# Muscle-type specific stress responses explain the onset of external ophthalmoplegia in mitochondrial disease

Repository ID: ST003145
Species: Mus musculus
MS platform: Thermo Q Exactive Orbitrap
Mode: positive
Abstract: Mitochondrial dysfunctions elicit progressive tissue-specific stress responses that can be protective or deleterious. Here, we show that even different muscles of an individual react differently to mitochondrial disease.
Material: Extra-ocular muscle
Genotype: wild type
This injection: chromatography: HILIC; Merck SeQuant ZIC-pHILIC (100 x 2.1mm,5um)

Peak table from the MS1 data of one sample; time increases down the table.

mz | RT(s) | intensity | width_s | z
442.901 | 751 | 4.5e5 | 33 | -
455.026 | 751 | 2.2e5 | 11 | -
346.027 | 751 | 2.0e5 | 12 | -
477.008 | 751 | 1.9e5 | 11 | -
127.039 | 751 | 1.5e5 | 11 | -
173.078 | 751 | 1.5e5 | 27 | -
668.823 | 751 | 1.4e5 | 28 | -
381.904 | 751 | 1.3e5 | 21 | -
98.984 | 751 | 1.2e5 | 18 | -
578.929 | 751 | 1.2e5 | 8 | -
482.822 | 751 | 1.1e5 | 35 | -
88.039 | 751 | 9.3e4 | 7 | -
158.045 | 751 | 8.9e4 | 9 | -
105.042 | 752 | 1.9e6 | 41 | 1
274.936 | 752 | 1.4e6 | 40 | 1
464.883 | 752 | 1.0e6 | 34 | 1
147.998 | 752 | 7.1e5 | 43 | -
424.864 | 752 | 5.6e5 | 33 | -
130.050 | 752 | 3.3e5 | 13 | -
118.082 | 752 | 1.5e5 | 23 | -
778.828 | 752 | 1.3e5 | 21 | -
124.938 | 752 | 1.2e5 | 11 | -
552.810 | 752 | 1.1e5 | 23 | -
102.055 | 752 | 8.8e4 | 35 | -
526.883 | 753 | 1.3e6 | 34 | -
208.938 | 753 | 9.8e5 | 37 | -
275.914 | 753 | 3.2e5 | 35 | -
269.077 | 753 | 9.0e4 | 8 | -
166.107 | 753 | 8.5e4 | 50 | -
690.805 | 753 | 8.5e4 | 21 | -
62.983 | 754 | 5.0e5 | 7 | -
610.865 | 754 | 4.9e5 | 30 | -
358.892 | 754 | 4.5e5 | 33 | -
104.008 | 754 | 4.3e5 | 44 | -
694.847 | 754 | 2.8e5 | 29 | -
209.973 | 754 | 2.2e5 | 28 | -
162.929 | 754 | 2.1e5 | 66 | -
276.914 | 754 | 1.9e5 | 35 | -
236.922 | 754 | 1.8e5 | 41 | -
307.585 | 754 | 1.6e5 | 11 | -
205.118 | 754 | 1.5e5 | 12 | -
298.922 | 754 | 1.2e5 | 33 | -
84.964 | 754 | 9.6e4 | 25 | -
592.828 | 754 | 8.8e4 | 30 | -
128.948 | 756 | 7.5e5 | 20 | -
679.104 | 756 | 2.3e5 | 14 | -
169.980 | 756 | 1.6e5 | 39 | -
636.144 | 756 | 1.4e5 | 11 | -
212.149 | 756 | 9.0e4 | 11 | -
128.961 | 757 | 2.0e5 | 26 | -
226.936 | 757 | 1.5e5 | 40 | -
227.100 | 757 | 1.2e5 | 13 | -
249.082 | 757 | 1.0e5 | 12 | -
613.159 | 758 | 1.3e6 | 12 | 1
380.874 | 758 | 1.2e6 | 33 | -
307.083 | 758 | 6.6e5 | 12 | -
667.081 | 758 | 1.3e5 | 15 | -
128.941 | 758 | 8.5e4 | 14 | -
635.141 | 759 | 5.8e5 | 13 | -
657.123 | 759 | 4.4e5 | 13 | 1
202.922 | 759 | 3.5e5 | 48 | -
716.828 | 759 | 1.9e5 | 19 | -
341.885 | 759 | 1.7e5 | 33 | -
292.908 | 759 | 1.5e5 | 37 | -
701.085 | 759 | 1.3e5 | 13 | -
654.828 | 759 | 1.2e5 | 22 | -
128.966 | 759 | 1.2e5 | 19 | -
723.067 | 759 | 8.4e4 | 13 | -
446.846 | 760 | 4.3e5 | 32 | -
186.944 | 760 | 2.1e5 | 34 | -
342.886 | 760 | 1.1e5 | 29 | -
136.950 | 760 | 8.5e4 | 13 | -
268.893 | 761 | 2.7e5 | 46 | -
176.165 | 761 | 1.5e5 | 26 | -
549.868 | 761 | 1.1e5 | 7 | -
632.847 | 763 | 3.6e5 | 30 | -
64.018 | 763 | 8.7e4 | 7 | -
59.061 | 764 | 1.8e6 | 34 | -
132.077 | 764 | 1.7e6 | 11 | -
104.071 | 764 | 1.1e6 | 20 | -
128.963 | 764 | 1.5e5 | 19 | -
128.915 | 764 | 1.3e5 | 13 | -
484.276 | 764 | 9.4e4 | 12 | -
242.642 | 765 | 5.8e5 | 13 | 2
328.151 | 765 | 2.1e5 | 42 | -
308.886 | 765 | 1.2e5 | 34 | -
355.019 | 765 | 1.0e5 | 8 | -
150.091 | 766 | 6.7e5 | 19 | -
128.960 | 766 | 3.8e5 | 8 | -
120.972 | 766 | 1.1e5 | 39 | -
128.949 | 767 | 4.7e5 | 12 | -
274.927 | 767 | 1.8e5 | 18 | -
122.006 | 767 | 1.5e5 | 31 | -
230.964 | 768 | 3.0e5 | 21 | -
208.982 | 768 | 2.1e5 | 27 | -
363.120 | 768 | 1.0e5 | 18 | -
377.001 | 768 | 9.8e4 | 6 | -
396.848 | 768 | 8.7e4 | 25 | -
78.956 | 771 | 8.2e5 | 8 | -
252.946 | 771 | 2.5e5 | 22 | -
90.055 | 772 | 5.8e5 | 31 | -
203.956 | 773 | 1.6e5 | 45 | -
62.984 | 773 | 8.9e4 | 21 | -
187.000 | 774 | 1.5e5 | 38 | -
304.161 | 774 | 1.3e5 | 11 | -
356.856 | 777 | 2.7e5 | 25 | -
248.077 | 777 | 9.7e4 | 9 | -
290.884 | 778 | 8.0e5 | 24 | -
118.083 | 778 | 9.6e4 | 8 | -
69.045 | 779 | 3.6e5 | 87 | -
360.012 | 779 | 1.3e5 | 12 | -
542.857 | 779 | 9.1e4 | 27 | -
268.902 | 780 | 1.9e5 | 27 | -
104.071 | 781 | 1.0e6 | 17 | -
62.983 | 781 | 1.3e5 | 8 | -
396.875 | 781 | 1.2e5 | 22 | -
334.874 | 783 | 2.2e5 | 26 | -
150.128 | 783 | 9.8e4 | 30 | -
160.901 | 784 | 1.9e6 | 6 | -
312.892 | 784 | 3.0e5 | 22 | -
338.030 | 784 | 2.1e5 | 11 | -
282.871 | 784 | 1.3e5 | 25 | -
250.892 | 785 | 1.1e6 | 25 | -
220.896 | 785 | 3.2e5 | 21 | -
242.878 | 785 | 2.6e5 | 22 | -
186.918 | 785 | 1.4e5 | 21 | -
224.912 | 785 | 9.1e4 | 25 | -
372.830 | 785 | 8.9e4 | 21 | -
252.890 | 785 | 8.9e4 | 21 | -
180.904 | 786 | 8.0e5 | 27 | -
202.886 | 786 | 3.5e5 | 18 | -
59.061 | 787 | 1.7e6 | 5 | -
164.921 | 790 | 6.0e5 | 11 | -
145.931 | 790 | 9.8e4 | 37 | -
142.939 | 791 | 8.3e5 | 11 | -
260.197 | 791 | 3.8e5 | 17 | -
220.887 | 791 | 3.2e5 | 9 | -
183.965 | 791 | 2.9e5 | 9 | -
286.859 | 791 | 2.1e5 | 9 | -
204.913 | 791 | 1.9e5 | 9 | -
84.911 | 791 | 1.2e5 | 33 | -
180.894 | 792 | 6.9e5 | 11 | -
236.861 | 793 | 2.5e5 | 8 | -
302.833 | 793 | 1.9e5 | 11 | -
342.825 | 793 | 9.3e4 | 9 | -
196.868 | 794 | 6.8e5 | 9 | -
158.913 | 794 | 6.7e5 | 11 | -
79.990 | 794 | 3.8e5 | 9 | -
174.886 | 794 | 3.6e5 | 9 | -
205.155 | 794 | 2.6e5 | 15 | 1
318.807 | 794 | 1.2e5 | 11 | -
252.835 | 794 | 1.0e5 | 9 | -
218.896 | 794 | 9.9e4 | 27 | -
59.061 | 796 | 1.7e6 | 8 | -
212.842 | 796 | 2.3e5 | 18 | -
188.116 | 797 | 1.9e5 | 6 | -
160.894 | 798 | 8.5e4 | 13 | -
122.946 | 799 | 5.5e5 | 48 | -
464.081 | 800 | 3.0e5 | 11 | 1
366.822 | 800 | 1.1e5 | 20 | -
284.876 | 800 | 9.6e4 | 18 | -
106.086 | 802 | 1.9e6 | 5 | -
104.071 | 802 | 1.5e6 | 18 | -
282.840 | 802 | 1.5e6 | 34 | -
266.866 | 802 | 1.3e6 | 15 | -
168.946 | 802 | 1.3e6 | 5 | -
146.926 | 802 | 1.1e6 | 28 | -
349.054 | 802 | 1.1e6 | 5 | -
116.107 | 802 | 1.0e6 | 9 | 1
106.972 | 802 | 1.0e6 | 5 | -
196.878 | 802 | 8.5e5 | 45 | -
69.045 | 802 | 8.4e5 | 11 | -
158.922 | 802 | 7.8e5 | 30 | -
139.018 | 802 | 7.5e5 | 31 | -
137.046 | 802 | 7.4e5 | 5 | -
322.832 | 802 | 6.9e5 | 7 | -
139.123 | 802 | 6.4e5 | 278 | -
184.073 | 802 | 6.3e5 | 5 | -
306.858 | 802 | 5.8e5 | 21 | -
80.954 | 802 | 5.2e5 | 39 | -
228.910 | 802 | 4.5e5 | 5 | -
218.860 | 802 | 4.1e5 | 13 | -
202.892 | 802 | 3.4e5 | 25 | -
407.205 | 802 | 3.4e5 | 5 | -
58.065 | 802 | 3.2e5 | 53 | -
244.884 | 802 | 3.2e5 | 19 | -
328.866 | 802 | 3.0e5 | 14 | -
236.870 | 802 | 3.0e5 | 12 | -
192.159 | 802 | 3.0e5 | 5 | -
348.070 | 802 | 2.7e5 | 5 | -
168.123 | 802 | 2.7e5 | 20 | -
104.107 | 802 | 2.5e5 | 9 | -
120.066 | 802 | 2.4e5 | 5 | -
84.044 | 802 | 2.4e5 | 5 | -
258.852 | 802 | 2.4e5 | 15 | -
111.092 | 802 | 2.1e5 | 13 | -
186.918 | 802 | 2.1e5 | 5 | -
156.042 | 802 | 2.0e5 | 44 | -
268.864 | 802 | 1.9e5 | 14 | -
120.091 | 802 | 1.9e5 | 6 | -
